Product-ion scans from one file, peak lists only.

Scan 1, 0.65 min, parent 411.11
55.14 3
56.37 3
72.27 3
85.04 3
115.10 3
125.02 20
137.02 100
181.05 7
216.54 3
228.29 3

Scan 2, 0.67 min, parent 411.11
125.02 23
126.12 11
137.02 100
181.05 53
213.08 25
216.08 58
216.10 13
248.31 16
278.86 12
331.65 13

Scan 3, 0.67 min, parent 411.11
58.29 9
58.79 9
73.30 8
83.22 9
97.22 10
135.60 9
137.02 100
140.64 10
154.15 9
205.54 10
220.22 14
403.70 10

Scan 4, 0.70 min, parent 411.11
56.08 77
68.93 100
95.97 85
100.82 75
137.02 94
220.22 99
250.43 83
300.04 77
321.19 89
355.21 78

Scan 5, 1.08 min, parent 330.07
62.34 87
76.35 81
76.65 82
115.78 85
116.21 80
173.48 82
177.01 97
208.75 89
238.44 89
272.12 86
273.99 100

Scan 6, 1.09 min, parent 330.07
52.77 20
53.24 21
82.90 22
121.62 21
121.74 23
146.63 26
216.98 100
304.28 25

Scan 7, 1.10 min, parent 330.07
57.05 73
220.22 100
326.50 97

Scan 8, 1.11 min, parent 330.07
57.38 19
77.57 21
110.83 22
179.48 26
216.98 100
222.91 21
273.90 24
283.49 19
311.11 24
313.93 20

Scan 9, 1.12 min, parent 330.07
105.29 46
114.31 44
159.23 50
220.22 100
244.87 52
276.63 45
328.36 48

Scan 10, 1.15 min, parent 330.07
50.40 81
53.04 79
126.18 83
174.46 72
187.63 68
191.93 71
220.22 100
329.68 82

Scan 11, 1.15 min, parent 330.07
75.70 23
84.87 23
90.61 25
101.75 23
102.36 25
112.55 23
155.28 22
161.38 24
216.97 100
216.99 27
287.07 27

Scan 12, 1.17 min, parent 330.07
54.58 61
87.20 72
88.07 59
120.63 69
130.24 68
137.98 68
174.95 75
220.22 100
287.86 73

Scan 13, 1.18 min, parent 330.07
53.67 20
54.73 20
64.98 23
69.35 22
97.45 21
100.27 19
119.01 27
129.99 21
195.37 23
216.98 100

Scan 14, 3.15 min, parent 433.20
52.11 10
53.62 10
63.56 9
69.42 10
71.01 11
87.04 15
185.99 11
186.75 10
215.90 62
271.19 100
295.19 15
338.26 11

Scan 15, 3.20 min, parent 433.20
54.28 58
56.69 58
65.69 58
70.35 71
77.20 69
96.55 66
147.52 68
217.88 76
220.22 100
231.69 82

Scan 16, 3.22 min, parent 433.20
54.17 64
55.22 63
71.16 66
80.61 62
85.62 57
220.23 100
340.49 63
358.92 68

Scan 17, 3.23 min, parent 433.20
71.83 11
87.04 17
95.50 10
109.52 12
133.27 11
215.90 70
268.99 11
271.19 100
295.19 12
304.30 15
329.24 11
389.60 12

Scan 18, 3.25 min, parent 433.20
87.04 61
130.66 75
142.50 58
151.69 63
183.14 66
200.60 60
204.68 77
218.56 58
220.23 100
395.40 59
431.45 60

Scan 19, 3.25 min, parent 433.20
52.48 7
53.14 7
56.69 6
75.71 6
129.13 7
133.67 7
181.15 6
215.90 47
257.47 7
271.19 100
304.27 13
311.83 8

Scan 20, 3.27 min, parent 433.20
60.31 14
70.36 16
87.04 20
96.94 13
101.89 13
121.78 14
141.92 14
178.98 15
220.23 24
223.76 14
256.46 16
271.19 100
417.53 17

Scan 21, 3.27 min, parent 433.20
58.73 79
60.65 94
64.93 74
68.20 87
79.30 86
87.04 100
91.50 86
108.57 85
121.67 77
138.58 82
140.30 84
160.22 88

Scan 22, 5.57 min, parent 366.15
52.80 11
60.17 10
78.68 13
83.96 11
112.04 49
112.30 11
195.63 13
201.44 13
216.54 66
300.16 100
319.46 14
330.17 18

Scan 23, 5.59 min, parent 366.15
57.42 32
66.41 24
68.01 24
86.85 26
90.61 28
112.04 89
117.30 26
136.96 23
197.09 24
206.84 30
300.16 100

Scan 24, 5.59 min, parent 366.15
53.72 55
63.79 51
68.01 89
69.97 60
97.08 50
110.00 52
112.04 57
132.04 62
213.88 63
220.23 100

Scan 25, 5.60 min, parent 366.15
50.45 25
59.97 26
80.51 27
95.55 26
112.04 56
216.52 64
216.55 59
278.26 27
300.16 100

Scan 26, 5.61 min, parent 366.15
50.67 59
53.40 68
84.24 69
88.54 66
112.04 100
220.21 91
240.42 67
300.16 98

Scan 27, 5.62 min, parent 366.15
52.48 41
61.08 40
61.28 41
61.64 46
83.47 46
89.99 43
200.17 45
220.22 100

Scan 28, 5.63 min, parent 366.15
55.30 70
58.08 62
58.50 65
58.55 63
61.70 62
72.76 66
124.29 77
127.07 62
161.03 68
208.22 68
220.21 100

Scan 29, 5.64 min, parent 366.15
56.18 24
59.04 22
71.89 22
78.62 21
85.57 24
88.87 25
98.02 23
163.08 24
216.53 100
218.90 23
232.84 25
253.81 26

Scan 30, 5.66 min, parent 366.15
55.56 46
61.31 49
65.41 47
103.08 47
180.28 50
220.23 100
221.90 52
329.11 50
